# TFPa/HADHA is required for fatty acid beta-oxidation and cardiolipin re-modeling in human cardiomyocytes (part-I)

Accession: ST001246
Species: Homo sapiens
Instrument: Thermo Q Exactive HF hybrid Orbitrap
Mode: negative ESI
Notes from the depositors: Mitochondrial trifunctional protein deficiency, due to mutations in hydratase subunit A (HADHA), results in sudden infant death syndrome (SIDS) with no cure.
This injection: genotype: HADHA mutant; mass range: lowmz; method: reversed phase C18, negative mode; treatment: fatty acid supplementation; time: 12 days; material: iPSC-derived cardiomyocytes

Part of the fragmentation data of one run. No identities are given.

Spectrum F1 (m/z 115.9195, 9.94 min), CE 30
(89.013 456)  (99.925 160)  (115.920 999)

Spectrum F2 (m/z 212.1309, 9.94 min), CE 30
(92.049 275)  (134.027 59)  (136.043 209)  (141.001 315)  (146.097 441)  (148.112 999)  (156.011 205)  (212.135 65)

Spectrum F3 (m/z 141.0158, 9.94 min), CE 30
(70.583 999)  (76.263 771)  (83.418 791)  (84.479 744)

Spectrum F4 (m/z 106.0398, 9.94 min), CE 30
(89.358 32)  (106.040 999)

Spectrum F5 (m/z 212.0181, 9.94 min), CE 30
(92.049 298)  (134.027 62)  (136.043 197)  (141.000 341)  (146.096 484)  (148.112 999)  (156.011 207)

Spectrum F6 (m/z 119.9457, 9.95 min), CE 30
(82.392 599)  (110.417 999)

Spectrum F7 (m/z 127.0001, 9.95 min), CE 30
(116.704 999)

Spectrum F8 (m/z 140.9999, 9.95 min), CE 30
(71.015 999)  (81.897 774)  (101.258 818)  (117.166 788)

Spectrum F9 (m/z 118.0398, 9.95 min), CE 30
(91.029 449)  (104.992 99)  (118.039 999)

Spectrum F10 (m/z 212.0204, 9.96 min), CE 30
(92.049 298)  (136.043 211)  (141.000 294)  (146.097 481)  (148.112 999)  (156.012 198)

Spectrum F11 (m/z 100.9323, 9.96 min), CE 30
(99.925 808)  (99.946 7)  (100.932 999)

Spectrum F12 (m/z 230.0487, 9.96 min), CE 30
(78.083 232)  (146.821 242)  (184.044 233)  (217.578 999)

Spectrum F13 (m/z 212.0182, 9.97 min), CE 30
(92.049 312)  (136.043 217)  (141.000 320)  (146.096 432)  (148.112 999)  (156.012 207)

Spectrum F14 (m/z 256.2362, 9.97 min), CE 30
(166.033 28)  (184.043 182)  (256.236 999)

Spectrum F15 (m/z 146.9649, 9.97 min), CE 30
(71.242 999)  (74.224 854)  (80.836 946)  (99.907 971)  (104.721 958)

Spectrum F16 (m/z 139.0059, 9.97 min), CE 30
(96.959 999)  (139.006 321)

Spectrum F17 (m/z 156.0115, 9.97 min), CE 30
(79.980 15)  (88.003 17)  (92.049 363)  (98.024 11)  (129.045 17)  (156.011 999)

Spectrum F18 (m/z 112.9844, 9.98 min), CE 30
(81.254 964)  (82.327 999)  (86.264 807)

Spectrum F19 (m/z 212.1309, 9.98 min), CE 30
(92.049 273)  (136.043 188)  (141.001 281)  (146.096 434)  (148.112 999)  (156.011 196)

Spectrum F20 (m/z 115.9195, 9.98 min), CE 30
(87.893 81)  (89.013 414)  (99.924 160)  (115.919 999)

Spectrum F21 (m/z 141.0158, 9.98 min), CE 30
(70.876 892)  (87.655 831)  (99.310 851)  (100.679 999)  (105.797 980)  (113.653 960)

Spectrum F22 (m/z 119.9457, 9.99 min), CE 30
(95.389 999)

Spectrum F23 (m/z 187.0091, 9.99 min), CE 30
(125.096 114)  (159.014 999)  (187.009 121)

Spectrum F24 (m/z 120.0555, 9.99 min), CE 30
(120.019 93)  (120.055 999)

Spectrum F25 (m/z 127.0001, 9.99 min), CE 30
(71.697 747)  (84.989 999)  (124.513 833)

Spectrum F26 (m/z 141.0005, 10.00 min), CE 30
(72.585 963)  (82.776 953)  (115.661 999)

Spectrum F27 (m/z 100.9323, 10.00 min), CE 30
(99.925 735)  (100.932 999)

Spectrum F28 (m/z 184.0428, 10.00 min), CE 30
(76.969 55)  (78.984 8)  (94.979 31)  (106.989 5)  (164.016 6)  (166.032 157)  (182.027 18)  (184.043 999)

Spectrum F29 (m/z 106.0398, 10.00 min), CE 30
(81.373 33)  (84.886 44)  (98.545 38)  (98.875 34)  (106.040 999)

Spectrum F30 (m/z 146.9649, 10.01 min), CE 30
(142.418 999)
